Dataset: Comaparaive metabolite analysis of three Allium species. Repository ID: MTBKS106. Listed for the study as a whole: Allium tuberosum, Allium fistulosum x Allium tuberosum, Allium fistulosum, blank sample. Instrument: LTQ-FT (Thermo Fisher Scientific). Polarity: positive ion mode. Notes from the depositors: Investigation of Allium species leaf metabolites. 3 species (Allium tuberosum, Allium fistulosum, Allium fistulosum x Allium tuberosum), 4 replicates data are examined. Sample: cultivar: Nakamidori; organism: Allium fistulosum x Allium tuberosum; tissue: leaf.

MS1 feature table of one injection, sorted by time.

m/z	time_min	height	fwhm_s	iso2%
717.527	41.58	1.5e4	51	-
224.012	41.61	6.3e4	52	-
810.382	41.64	3.5e4	10	-
810.872	41.64	2.4e4	9	-
555.176	41.64	2.3e4	108	-
198.185	41.67	1.5e4	20	-
376.032	41.70	3.1e4	19	-
1407.788	41.70	2.3e4	17	-
247.572	41.73	3.7e4	7	-
378.028	41.73	2.8e4	16	-
317.134	41.73	2.5e4	9	-
551.313	41.73	2.5e4	9	-
856.259	41.73	2.2e4	12	-
389.102	41.73	2.1e4	18	-
380.024	41.76	1.7e4	63	-
391.109	41.79	6.7e4	32	-
266.233	41.79	2.4e4	64	-
758.555	41.79	2.1e4	22	-
395.069	41.82	5.1e4	13	-
1056.814	41.82	1.8e4	63	-
469.354	41.85	7.6e4	32	-
519.140	41.85	3.4e4	42	-
249.206	41.85	3.2e4	32	-
1057.063	41.85	1.9e4	27	-
626.095	41.85	1.9e4	9	-
390.112	41.88	1.1e5	62	-
264.090	41.88	2.8e4	54	-
685.188	41.88	1.9e4	33	-
1118.688	41.88	1.7e4	28	-
308.001	41.92	3.6e4	118	-
359.751	41.92	2.1e4	18	-
537.142	41.92	2.0e4	21	-
1407.789	41.95	2.3e4	41	-
683.091	41.95	2.2e4	19	-
464.131	41.98	7.5e4	68	-
389.105	41.98	3.1e4	30	-
269.812	41.98	2.3e4	16	-
811.384	41.98	1.9e4	70	-
142.097	41.98	1.6e4	29	-
539.599	41.98	1.6e4	14	-
810.937	42.02	4.7e4	252	-
293.211	42.02	2.6e4	10	-
539.623	42.02	2.2e4	47	-
1101.666	42.02	2.1e4	66	-
578.311	42.02	1.7e4	34	-
297.083	42.05	4.3e4	74	-
625.275	42.05	1.6e4	8	-
371.102	42.05	1.5e4	10	-
810.381	42.08	4.0e4	63	-
541.282	42.08	3.0e4	25	-
378.028	42.08	2.6e4	22	-
318.094	42.08	1.8e4	49	-
343.267	42.08	1.6e4	57	-
1408.459	42.12	5.2e4	103	-
317.095	42.12	1.8e4	32	-
818.916	42.12	1.7e4	43	-
682.091	42.15	4.8e4	181	-
249.206	42.15	2.9e4	8	-
856.261	42.15	2.3e4	24	-
812.421	42.15	2.2e4	110	-
1408.792	42.19	5.4e4	77	-
1070.074	42.19	2.6e4	42	-
378.040	42.25	4.7e4	103	-
756.110	42.25	2.7e4	51	-
317.090	42.29	1.1e5	11	-
1408.124	42.29	4.7e4	84	-
1057.346	42.29	4.2e4	21	-
309.998	42.29	3.2e4	92	-
409.031	42.29	2.5e4	37	-
716.452	42.29	2.2e4	8	-
856.460	42.29	2.1e4	30	-
269.809	42.29	1.9e4	15	-
609.320	42.29	1.6e4	30	-
599.401	42.32	4.3e4	15	-
856.059	42.32	2.3e4	30	-
316.089	42.32	2.0e4	39	-
541.282	42.35	3.2e4	17	-
558.921	42.35	3.1e4	23	-
810.883	42.35	3.1e4	60	-
359.745	42.35	2.0e4	13	-
315.099	42.35	1.9e4	21	-
762.493	42.35	1.5e4	25	-
1069.823	42.38	2.4e4	17	-
609.312	42.38	2.2e4	162	-
1057.597	42.38	2.0e4	21	-
345.282	42.38	1.6e4	35	-
1057.096	42.41	7.1e4	115	-
621.260	42.41	2.3e4	15	-
609.240	42.41	1.9e4	62	-
1409.457	42.41	1.7e4	22	-
1056.344	42.47	9.3e4	96	-
810.341	42.47	1.8e4	80	-
541.282	42.51	4.9e4	25	-
1132.742	42.51	3.9e4	66	-
359.749	42.51	1.9e4	10	-
810.433	42.54	4.3e4	13	-
1125.687	42.54	2.7e4	28	-
593.159	42.54	2.4e4	39	-
540.939	42.57	2.0e4	21	-
1056.562	42.57	1.9e4	25	-
